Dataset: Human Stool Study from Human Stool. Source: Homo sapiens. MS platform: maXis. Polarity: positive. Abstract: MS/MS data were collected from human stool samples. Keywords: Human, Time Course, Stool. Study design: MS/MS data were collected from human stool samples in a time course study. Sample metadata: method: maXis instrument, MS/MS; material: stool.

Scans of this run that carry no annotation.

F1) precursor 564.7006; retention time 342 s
102.0734  42
111.0778  7
124.0868  25
131.0765  8
133.0931  100
134.0961  7
144.0833  14
146.1006  22
155.1073  14
166.0974  6
175.1037  4
177.1202  41
221.1491  7

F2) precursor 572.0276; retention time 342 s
102.0737  30
124.0867  32
131.0764  8
133.0927  100
134.0956  6
144.0840  28
146.1014  18
155.1063  9
166.0986  15
168.1152  9
175.1039  7
177.1207  74
178.1228  9
188.1127  15
190.1271  6
199.1342  5
210.1236  8
221.1480  18
265.1752  4
305.1681  4
349.1972  7
393.2270  7
437.2549  8
481.2855  8
525.3110  7
569.3405  6
570.0036  9
570.3389  14

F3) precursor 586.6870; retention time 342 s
102.0725  5
124.0866  7
133.0930  30
144.0836  25
146.1003  4
166.0976  16
168.1144  3
177.1201  24
178.1247  3
182.0684  3
188.1115  8
210.1256  5
221.1486  5
232.1391  4
233.0796  3
419.2477  4
481.2875  3
569.3421  4
584.6791  21
585.0142  25
586.6865  100

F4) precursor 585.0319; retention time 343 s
102.0733  22
124.0871  15
133.0928  100
138.0412  10
144.0839  71
146.1016  14
155.1077  8
166.0968  45
175.1031  8
177.1197  70
188.1123  25
199.1025  8
210.1269  16
221.1489  22
222.1530  8
232.1392  9
265.1771  11
287.1570  8
393.2289  8
419.2421  7
437.2541  7
569.3406  9

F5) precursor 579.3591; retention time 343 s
102.0732  34
111.0789  5
113.0658  6
124.0873  27
131.0731  6
133.0928  100
134.0962  7
137.0683  6
144.0840  27
146.1004  18
152.0676  6
155.1060  19
166.0980  22
168.1136  5
174.0795  6
175.1030  8
177.1200  55
178.1232  6
188.1129  11
210.1248  6
221.1488  15
232.1440  5
254.1511  4
265.1761  5

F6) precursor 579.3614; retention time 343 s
102.0712  43
111.0767  7
117.0937  4
124.0849  35
131.0726  6
133.0899  100
134.0929  8
144.0808  16
146.0980  17
155.1031  20
159.1070  4
166.0951  13
168.1107  5
175.0990  4
177.1165  52
178.1212  5
188.1078  6
210.1204  5
221.1443  9

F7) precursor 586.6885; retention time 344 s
102.0712  31
124.0843  22
131.0734  7
133.0897  100
134.0930  7
144.0807  35
146.0978  21
155.1026  11
166.0944  33
168.1108  9
177.1169  60
178.1195  8
188.1082  12
210.1193  7
221.1450  19
243.1268  5
265.1692  5
349.1905  7
375.2086  5
393.2173  6
419.2354  5
437.2450  8
481.2744  11
525.3017  8
551.3162  5
567.3123  5
584.6674  15
585.0050  13

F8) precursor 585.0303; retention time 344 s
102.0709  25
117.0950  4
124.0841  28
131.0736  6
133.0899  100
134.0932  6
144.0811  34
146.0972  24
155.1019  10
166.0933  22
168.1113  10
175.0992  5
177.1167  74
178.1200  7
188.1074  16
190.1255  4
210.1207  6
221.1437  19
232.1350  5
243.1235  5
265.1701  6
331.1797  7
349.1913  8
393.2185  7
437.2444  9
481.2708  9
525.2993  5
569.3320  8

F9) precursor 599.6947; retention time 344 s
102.0704  18
124.0847  14
133.0896  100
144.0807  78
166.0940  58
177.1165  96
182.0607  10
188.1075  39
210.1212  19
221.1424  32
232.1351  17
254.1476  16
277.1006  13
331.1780  9
375.2104  11
525.2990  13
569.3280  11

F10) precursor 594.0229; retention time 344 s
102.0711  25
124.0839  23
133.0899  100
134.0927  6
144.0809  56
146.0982  18
152.0627  7
155.1038  12
166.0938  42
168.1103  7
174.0752  8
177.1164  84
178.1193  12
188.1087  21
196.0899  9
210.1201  14
221.1432  21
232.1347  7
265.1717  9
287.1524  8
299.1814  21
300.1893  30
301.1920  9
345.1891  9
425.2753  7
468.2575  6
470.2769  10
569.3301  6

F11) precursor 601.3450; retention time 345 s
102.0686  24
124.0815  23
133.0870  75
134.0901  5
144.0772  43
146.0945  12
155.0995  11
166.0909  25
168.1073  5
177.1129  61
178.1147  10
188.1039  17
210.1159  7
221.1395  19
232.1299  8
349.1847  6
375.1984  6
393.2134  7
419.2240  5
437.2353  10
481.2599  8
525.2895  7
569.3161  6
599.3301  21
599.6606  16
601.3360  100

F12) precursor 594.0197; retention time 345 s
102.0692  34
111.0742  6
124.0819  32
131.0701  5
133.0870  100
134.0895  9
137.0636  5
144.0778  20
146.0946  22
155.0994  13
166.0899  15
168.1084  6
175.0946  8
177.1131  54
178.1160  7
188.1047  7
210.1163  5
221.1406  11
299.1755  15
300.1829  26
301.1865  4
345.1790  5
425.2677  6
470.2667  11

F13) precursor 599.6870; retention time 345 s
102.0688  32
124.0819  33
131.0718  8
133.0869  100
134.0911  8
144.0772  59
146.0942  22
155.0993  16
166.0901  37
168.1073  11
175.0955  12
177.1131  80
188.1046  17
199.1243  5
210.1184  8
221.1382  27
232.1284  6
265.1625  8
287.1457  6
331.1746  6
349.1828  7
391.2004  6
393.2099  17
419.2263  6
437.2380  6
481.2646  8
525.2903  9
569.3153  11

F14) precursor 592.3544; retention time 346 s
102.0692  37
111.0744  5
117.0921  5
124.0818  29
131.0714  5
133.0872  100
134.0906  8
144.0773  18
146.0944  27
155.1001  17
166.0900  13
177.1125  54
178.1172  6
188.1037  6
199.1271  5
210.1159  6
221.1385  9
299.1761  12
300.1827  23
301.1858  5
425.2667  5
470.2651  5

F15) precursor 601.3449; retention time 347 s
102.0680  27
124.0806  21
133.0850  100
134.0883  9
144.0758  28
146.0920  17
155.0972  6
166.0876  20
168.1047  9
175.0933  6
177.1103  66
178.1158  6
188.0989  14
210.1123  7
221.1362  16
309.1893  6
349.1764  9
375.1939  6
393.2060  11
394.2086  6
437.2288  9
481.2524  10
523.2632  6
525.2802  13
567.2899  6
569.3068  7
599.3223  9
599.6538  7

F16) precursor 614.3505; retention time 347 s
102.0675  23
124.0798  27
133.0848  100
134.0860  14
144.0756  58
146.0921  21
155.0976  10
166.0881  30
168.1034  6
177.1112  63
178.1154  9
188.1000  19
199.0929  7
210.1132  8
221.1356  20
232.1259  6
393.1990  8
479.2460  6
481.2576  8
525.2802  6

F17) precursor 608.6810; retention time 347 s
102.0677  36
111.0726  5
117.0908  5
124.0796  30
131.0669  7
133.0848  100
134.0881  7
144.0757  24
146.0927  18
155.0973  18
166.0884  17
168.1064  8
175.0939  6
177.1100  64
179.1224  4
188.1003  13
210.1141  6
221.1355  16
265.1621  4
317.1444  6
525.2759  4
569.3071  5

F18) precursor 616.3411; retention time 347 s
102.0674  28
124.0804  28
131.0700  8
133.0848  100
134.0888  7
144.0753  40
146.0927  16
155.0976  12
166.0882  40
168.1042  6
175.0940  6
177.1103  71
178.1156  9
188.1005  15
199.1233  7
210.1127  11
221.1348  19
232.1284  7
265.1602  7
393.2053  9
437.2267  6
481.2553  6
569.3092  5
613.3315  7
613.9969  13
614.3293  15
614.6628  6
616.3364  61

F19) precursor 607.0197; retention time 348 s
89.0610  4
102.0672  36
111.0736  6
124.0797  37
131.0693  5
133.0850  100
134.0891  7
144.0756  15
146.0925  21
155.0973  23
166.0880  11
168.1057  5
175.0933  6
177.1100  56
178.1138  4
188.1005  9
210.1133  4
221.1363  11

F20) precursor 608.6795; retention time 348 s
102.0650  47
111.0704  7
115.0693  4
117.0873  4
124.0775  40
131.0661  7
133.0819  100
134.0845  8
144.0718  18
146.0889  22
155.0933  16
166.0833  10
175.0907  6
177.1059  53
180.0972  5
188.0977  6
221.1313  11

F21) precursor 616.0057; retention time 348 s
102.0650  34
111.0692  8
124.0778  34
133.0818  100
134.0838  7
144.0721  44
146.0884  25
155.0940  14
166.0825  28
168.0989  7
175.0913  9
177.1067  59
178.1092  9
188.0968  22
199.0867  7
199.1185  6
210.1089  6
221.1307  22
232.1200  8
265.1557  10
349.1648  6
375.1863  7
393.1942  9
437.2199  9
481.2425  8
569.2970  7
613.9847  19
614.3185  12

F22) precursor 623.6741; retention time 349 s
102.0647  32
111.0713  4
117.0866  5
124.0766  31
131.0622  6
133.0817  100
134.0852  7
137.0576  6
139.0484  4
144.0721  26
146.0889  16
155.0934  16
166.0842  22
168.0987  5
175.0896  6
177.1053  70
178.1114  7
188.0961  17
199.0861  5
210.1084  6
221.1303  12
232.1197  5
309.1799  4
331.1594  5
622.0085  26

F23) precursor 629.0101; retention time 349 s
102.0648  27
124.0766  19
131.0663  7
133.0818  100
134.0856  8
138.0302  6
144.0724  61
146.0881  15
155.0946  16
166.0841  48
168.0992  9
175.0906  6
177.1060  71
178.1096  8
188.0963  21
199.0877  6
199.1162  8
210.1085  10
221.1303  23
232.1236  8
265.1544  8
303.1588  8
349.1700  8
393.1930  6
481.2411  9
569.2956  7
613.3209  7

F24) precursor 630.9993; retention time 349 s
102.0649  45
111.0673  6
124.0776  34
133.0818  100
134.0845  7
144.0724  50
146.0884  29
155.0926  20
166.0840  35
168.1015  15
175.0915  9
177.1057  79
178.1079  8
188.0969  17
199.1171  9
210.1083  13
221.1303  32
265.1547  8
303.1549  11
331.1600  6
349.1699  9
481.2431  9
525.2653  12
569.2933  7
613.3170  9
628.6613  9
628.9923  19
630.9985  66

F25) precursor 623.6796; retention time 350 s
89.0572  4
102.0635  42
117.0848  5
124.0748  32
131.0639  5
133.0799  100
134.0818  8
144.0700  18
146.0869  16
155.0916  16
166.0817  11
168.0969  5
175.0873  7
177.1038  46
178.1071  6
188.0918  7
199.1136  4
221.1263  8
621.9972  16

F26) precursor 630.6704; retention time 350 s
102.0630  16
122.0603  8
124.0748  27
131.0634  10
133.0797  100
134.0823  10
144.0703  49
146.0863  13
155.0900  16
166.0819  24
168.1001  11
177.1037  64
178.1042  7
184.0872  7
188.0932  17
190.1078  10
210.1082  10
221.1282  18
232.1178  6
303.1545  10
349.1704  11
393.1881  8
437.2136  7
479.2260  6
569.2841  7
613.3121  8
628.6491  10
628.9808  13

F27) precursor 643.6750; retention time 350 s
102.0634  22
124.0761  21
131.0639  9
133.0796  100
134.0811  12
138.0271  8
144.0704  64
146.0866  27
155.0919  20
166.0817  51
175.0873  8
177.1037  98
178.1054  9
188.0936  35
210.1042  33
221.1261  24
232.1160  13
262.1125  10
265.1514  13
305.1442  11
375.1778  10
437.2142  11
481.2408  11
613.3098  15
639.3225  10

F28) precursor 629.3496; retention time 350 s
102.0642  33
117.0838  10
124.0759  35
126.0855  9
133.0806  100
134.0825  8
144.0705  55
146.0874  28
152.0515  6
155.0906  19
166.0805  32
168.0972  12
175.0892  10
177.1032  85
184.0853  7
188.0939  16
190.1126  11
210.1057  12
221.1292  28
232.1143  6
265.1491  10
303.1524  9
305.1367  7
349.1689  11
393.1908  8
437.2146  7
525.2634  6
613.3108  6

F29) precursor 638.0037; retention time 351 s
102.0637  32
111.0684  4
117.0861  5
124.0752  24
131.0643  5
133.0800  100
134.0841  5
137.0566  6
144.0704  32
146.0867  17
155.0912  20
166.0813  19
168.0979  9
174.0659  4
175.0856  5
177.1034  55
178.1063  6
188.0949  14
199.1163  5
210.1034  8
221.1278  12
222.1296  5
254.1286  4
265.1501  4
463.2262  4

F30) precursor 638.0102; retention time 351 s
102.0620  44
117.0856  5
124.0734  33
131.0615  5
133.0778  100
134.0812  7
144.0679  17
146.0852  14
155.0899  13
166.0807  10
168.0969  4
175.0851  8
177.1008  48
188.0902  5
199.1093  4
221.1234  13

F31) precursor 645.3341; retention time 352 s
102.0624  34
113.0530  8
124.0735  30
131.0616  10
133.0783  100
134.0806  12
144.0682  38
146.0847  24
155.0896  16
166.0795  26
168.0952  15
177.1013  55
188.0907  17
199.0815  6
199.1099  7
210.1014  14
221.1227  20
232.1141  7
265.1510  8
309.1707  6
331.1549  6
349.1628  12
375.1785  6
437.2158  9
481.2348  6
613.3031  6
643.3137  13
643.6519  11

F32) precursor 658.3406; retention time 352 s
102.0626  28
122.0568  11
124.0736  30
133.0785  100
134.0829  9
137.0545  9
138.0241  9
144.0680  78
146.0835  11
155.0901  16
166.0799  72
177.1014  92
182.0491  9
188.0909  37
210.1017  18
221.1233  27
232.1154  15
254.1272  10
283.1555  10
287.1284  10
309.1714  11
419.1984  10
569.2778  9
595.3018  9
613.2995  12

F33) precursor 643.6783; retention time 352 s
102.0619  23
124.0735  27
131.0621  7
133.0779  100
134.0821  6
144.0685  39
146.0859  16
155.0868  9
166.0793  26
175.0851  9
177.1015  58
178.1048  8
188.0933  12
199.0822  20
210.0987  20
221.1246  16
265.1508  6
304.1532  8
309.1763  7
331.1521  9
349.1607  8
393.1802  10
438.2102  9
481.2370  9
482.2363  6
570.2856  7
613.3058  6
639.3340  6

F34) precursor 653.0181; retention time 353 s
102.0622  45
111.0683  4
113.0518  7
115.0672  4
117.0836  10
124.0729  24
131.0592  8
133.0777  100
134.0796  8
144.0676  15
146.0839  22
152.0494  5
155.0880  20
159.0910  5
160.0334  4
166.0776  16
168.0941  6
175.0836  5
177.1004  48
178.1018  8
188.0891  7
210.1020  7
219.1059  5
221.1264  14
232.1152  4
337.1184  6
338.1232  4
349.1553  4

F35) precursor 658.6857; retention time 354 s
102.0615  25
117.0812  8
124.0736  28
131.0639  8
133.0771  100
134.0796  9
144.0671  53
146.0840  18
155.0904  24
166.0785  45
168.0960  15
177.1001  71
178.1013  10
188.0896  23
190.1088  9
195.1072  7
210.1025  12
221.1250  27
232.1119  15
265.1493  11
266.1518  7
309.1727  12
393.1822  12
427.1938  7
437.2067  7
463.2269  7
507.2388  7
567.2391  7

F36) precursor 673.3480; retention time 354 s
102.0622  28
122.0593  7
124.0734  20
133.0780  100
144.0680  54
146.0848  14
155.0897  10
166.0788  40
168.0929  10
174.0577  10
175.0822  9
177.1001  54
178.1048  9
180.0900  7
188.0907  32
190.1058  6
210.1024  13
221.1210  19
254.1276  14
303.1259  8
309.1675  8
349.1619  10
375.1710  6
419.2009  6
507.2626  7
525.2465  6
657.3141  13
670.8210  6

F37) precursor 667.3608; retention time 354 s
102.0626  33
117.0854  6
120.0740  5
124.0746  36
131.0632  5
133.0790  100
134.0819  9
137.0553  4
144.0690  19
146.0865  19
155.0896  21
159.0888  5
166.0800  19
168.0941  10
175.0870  5
177.1019  48
178.1051  6
188.0924  16
196.0771  5
199.1119  9
210.1037  5
221.1239  13
232.1127  7
233.0551  5
265.1513  4
283.1579  5
331.1512  5
375.1758  5

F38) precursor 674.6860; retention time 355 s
102.0623  29
113.0543  11
124.0731  22
131.0644  14
133.0779  100
134.0844  11
144.0688  56
146.0838  56
149.0736  9
155.0899  15
166.0804  64
168.0968  11
177.1016  97
188.0904  21
190.1099  23
193.0991  10
199.1127  11
210.1027  17
221.1255  26
232.1122  17
254.1263  11
265.1483  22
283.1570  16
393.1836  14
481.2348  10
525.2537  13
672.6694  16
673.0061  22

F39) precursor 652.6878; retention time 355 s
102.0623  46
117.0857  10
120.0725  12
122.0582  13
124.0739  48
131.0613  12
133.0791  100
134.0813  17
144.0686  29
146.0849  29
147.0900  16
151.0667  10
155.0910  27
166.0783  29
174.0651  12
175.0785  10
177.1009  61
178.1025  15
199.1146  22
221.1276  13
233.1199  11
261.1226  10
265.1506  11
306.1331  13
331.1454  12
337.1167  19
350.6500  11
359.0785  11

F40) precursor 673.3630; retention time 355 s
102.0628  26
115.0681  11
122.0590  10
124.0752  32
131.0630  12
133.0784  100
137.0557  8
144.0677  23
146.0842  30
146.1043  9
147.0298  8
155.0885  14
157.0779  10
166.0777  39
168.0958  10
175.0856  7
177.1022  98
180.0929  9
188.0913  27
210.1043  23
221.1228  19
232.1183  8
331.1572  10
393.1871  12
435.2119  8
437.2168  10
523.2394  7
525.2476  12

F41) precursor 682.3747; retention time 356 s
89.0568  5
102.0627  28
124.0753  27
131.0634  7
133.0790  100
134.0840  12
142.0799  4
144.0713  15
146.0862  18
153.0751  5
155.0900  24
166.0806  20
168.0968  6
175.0891  9
177.1025  62
178.1034  13
188.0921  10
199.0823  6
199.1126  10
210.1070  5
219.1120  5
221.1243  15
222.1252  7
232.1193  7
284.1637  5
309.1717  4
331.1501  4
353.1930  5

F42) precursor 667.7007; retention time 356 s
102.0628  39
111.0693  10
120.0761  11
124.0741  45
131.0649  14
133.0297  8
133.0793  100
134.0813  9
144.0677  24
146.0851  39
151.0538  11
155.0907  14
166.0812  22
175.0882  14
177.1017  51
188.0924  23
210.1006  13
221.1279  13
233.1095  7
284.1241  10
291.1561  7
298.1574  7
301.1394  9
353.1787  7
354.1932  7
369.1505  9
485.2428  7
525.2662  8

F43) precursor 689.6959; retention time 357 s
102.0646  37
117.0824  11
124.0766  28
133.0793  100
134.0821  8
144.0680  43
146.0861  17
166.0810  38
168.0945  7
177.0449  9
177.1028  85
188.0924  36
190.1134  11
204.0584  7
210.1042  40
219.1101  8
221.1280  25
232.1204  9
243.1080  8
262.1166  9
287.1287  8
349.1488  7
437.2138  14
481.2442  8
525.2524  9
614.3104  10
639.3172  8
688.0191  10

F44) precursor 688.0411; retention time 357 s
102.0639  33
120.0737  11
124.0742  30
131.0623  10
133.0789  100
134.0845  15
135.0837  11
144.0708  61
145.0710  8
146.0869  16
155.0903  20
166.0808  23
177.1008  69
188.0945  29
201.1120  8
210.1049  7
221.1284  20
232.1152  16
251.1346  7
254.1269  12
262.1150  7
265.1501  7
341.1331  7
375.1816  17
419.7114  7
430.1740  7
437.2061  8
507.7625  7

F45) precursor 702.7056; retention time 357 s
102.0636  20
120.0699  6
124.0738  15
131.0626  7
133.0787  100
134.0805  9
137.0536  7
144.0694  32
146.0852  18
155.0907  7
166.0803  40
168.1003  8
177.1024  55
180.0963  9
188.0938  22
210.1053  13
221.1282  22
232.1174  11
254.1336  6
265.1519  6
349.1673  7
437.2093  7
443.1745  5
469.2264  6
481.2314  8
595.2947  9
639.2060  6
639.3256  6

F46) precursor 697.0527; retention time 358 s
102.0628  32
116.0697  6
124.0748  53
131.0649  8
133.0799  100
134.0831  10
144.0714  30
145.0177  6
146.0864  25
155.0922  20
166.0829  16
168.0963  10
175.0890  8
177.1045  65
180.0915  7
181.0863  7
188.0594  6
188.0952  10
199.1141  7
210.1078  8
219.1081  6
221.1260  19
226.0989  7
232.1160  11
254.1328  7
262.1088  8
265.1544  8
331.1627  8

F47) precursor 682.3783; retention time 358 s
89.0558  15
102.0627  49
120.0779  15
122.0559  12
124.0745  59
133.0799  100
134.0813  15
136.0668  12
137.0588  32
144.0698  36
146.0868  18
166.0800  14
168.0929  16
177.1043  69
188.0927  14
196.0696  13
212.1278  16
214.0719  12
215.1318  15
221.1249  22
232.1210  13
283.1405  12
299.1285  20
322.1117  13
345.0905  12
414.1430  15
476.2734  13
559.2657  14

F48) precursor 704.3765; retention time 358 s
102.0636  41
120.0777  14
124.0760  43
131.0677  17
133.0808  100
144.0714  49
146.0865  27
155.0608  14
155.0883  14
166.0819  73
168.0980  22
175.0832  27
177.1042  58
180.0936  20
210.1024  44
221.1286  20
232.1169  24
238.0527  13
255.0951  14
263.1419  14
265.1519  19
337.1357  13
393.1933  20
435.1895  14
481.2341  14
497.1562  15
702.0224  19
702.3538  23

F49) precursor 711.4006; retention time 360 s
102.0656  42
113.0583  16
124.0776  31
126.0891  9
131.0661  13
132.0985  8
133.0820  100
137.0582  11
144.0715  18
146.0892  13
155.0933  18
159.0955  10
166.0820  16
175.0915  9
177.0449  9
177.1054  62
178.1072  9
180.0894  13
189.1024  8
199.1194  12
221.1384  11
284.1216  10
287.1193  9
431.1144  9
471.2224  11
585.2847  11
613.3384  9
709.3727  8

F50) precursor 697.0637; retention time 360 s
102.0653  49
124.0766  24
133.0529  12
133.0803  64
136.0702  14
144.0719  27
146.0887  24
155.0938  28
166.0810  27
168.1011  31
175.0850  26
177.1057  100
199.1208  17
210.1069  20
221.1294  15
229.1414  13
245.0686  19
259.1401  15
366.1289  12
383.0265  13
394.9557  11
395.2323  12
399.1144  11
404.1016  15
468.2327  12
478.1559  14
575.2843  14
695.3596  12

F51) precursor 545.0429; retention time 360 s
102.0653  54
124.0753  73
126.0888  9
131.0686  10
133.0814  100
134.0885  11
137.0564  10
138.0264  9
144.0709  30
146.0878  17
152.0517  13
155.0922  14
166.0854  12
174.0679  9
177.1056  64
178.1090  10
188.0966  12
196.0767  22
199.1224  9
221.1304  17
233.0596  11
277.0864  10
299.1663  32
300.1685  13
349.1798  11
481.2381  14
525.2656  17
526.2613  10
